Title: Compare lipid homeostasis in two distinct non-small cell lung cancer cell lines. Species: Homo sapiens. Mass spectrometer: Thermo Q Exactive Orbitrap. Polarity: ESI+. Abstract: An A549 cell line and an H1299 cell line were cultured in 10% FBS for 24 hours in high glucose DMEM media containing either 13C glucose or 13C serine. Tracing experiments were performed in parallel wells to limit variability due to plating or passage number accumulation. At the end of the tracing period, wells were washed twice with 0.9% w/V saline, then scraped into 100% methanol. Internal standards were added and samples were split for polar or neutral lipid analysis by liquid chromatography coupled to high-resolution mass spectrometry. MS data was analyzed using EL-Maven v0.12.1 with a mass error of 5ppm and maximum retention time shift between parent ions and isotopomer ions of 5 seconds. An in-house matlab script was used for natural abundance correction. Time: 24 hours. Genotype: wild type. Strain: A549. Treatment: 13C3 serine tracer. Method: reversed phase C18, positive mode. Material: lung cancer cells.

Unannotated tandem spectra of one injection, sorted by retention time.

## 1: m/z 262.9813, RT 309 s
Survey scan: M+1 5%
62.982 : 2 / 84.061 : 2 / 104.992 : 100 / 109.101 : 3 / 110.148 : 3 / 135.116 : 2
142.938 : 5 / 164.920 : 12

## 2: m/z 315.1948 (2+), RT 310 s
105.033 : 16 / 149.059 : 100 / 187.112 : 10 / 315.194 : 8

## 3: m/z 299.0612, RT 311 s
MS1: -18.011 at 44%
53.950 : 4 / 73.047 : 9 / 91.057 : 13 / 96.948 : 4 / 156.998 : 12 / 172.993 : 9
185.132 : 5 / 227.038 : 9 / 267.018 : 11 / 268.996 : 11 / 283.049 : 49 / 284.031 : 7
285.027 : 100 / 299.062 : 26

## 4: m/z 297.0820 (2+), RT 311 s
73.047 : 3 / 91.057 : 3 / 225.042 : 2 / 265.019 : 2 / 266.998 : 4 / 281.050 : 11
283.030 : 20 / 299.061 : 100

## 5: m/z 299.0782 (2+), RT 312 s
73.047 : 2 / 91.057 : 3 / 268.995 : 3 / 283.048 : 9 / 285.027 : 21 / 301.059 : 100

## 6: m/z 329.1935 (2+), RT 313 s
98.984 : 100 / 123.041 : 2 / 174.991 : 7 / 176.988 : 4 / 183.062 : 2 / 197.079 : 2

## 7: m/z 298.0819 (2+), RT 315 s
226.043 : 2 / 267.998 : 3 / 282.051 : 10 / 284.030 : 19 / 300.062 : 100

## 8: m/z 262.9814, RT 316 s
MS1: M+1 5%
62.982 : 4 / 95.085 : 4 / 104.992 : 100 / 142.939 : 5 / 164.920 : 15 / 235.116 : 2
245.226 : 4

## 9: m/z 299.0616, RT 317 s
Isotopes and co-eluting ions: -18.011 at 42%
73.047 : 9 / 91.057 : 14 / 95.085 : 8 / 225.041 : 7 / 227.037 : 10 / 267.017 : 8
268.997 : 15 / 283.048 : 44 / 284.105 : 5 / 285.028 : 100 / 299.062 : 31

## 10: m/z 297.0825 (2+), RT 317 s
73.047 : 2 / 91.057 : 3 / 225.042 : 3 / 266.998 : 4 / 281.050 : 9 / 283.030 : 21
299.061 : 100

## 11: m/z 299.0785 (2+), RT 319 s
73.047 : 2 / 91.057 : 2 / 267.015 : 3 / 268.996 : 3 / 283.048 : 9 / 285.027 : 18
301.059 : 100

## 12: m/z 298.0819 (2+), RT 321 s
226.042 : 2 / 268.000 : 3 / 282.050 : 6 / 284.030 : 19 / 300.062 : 100
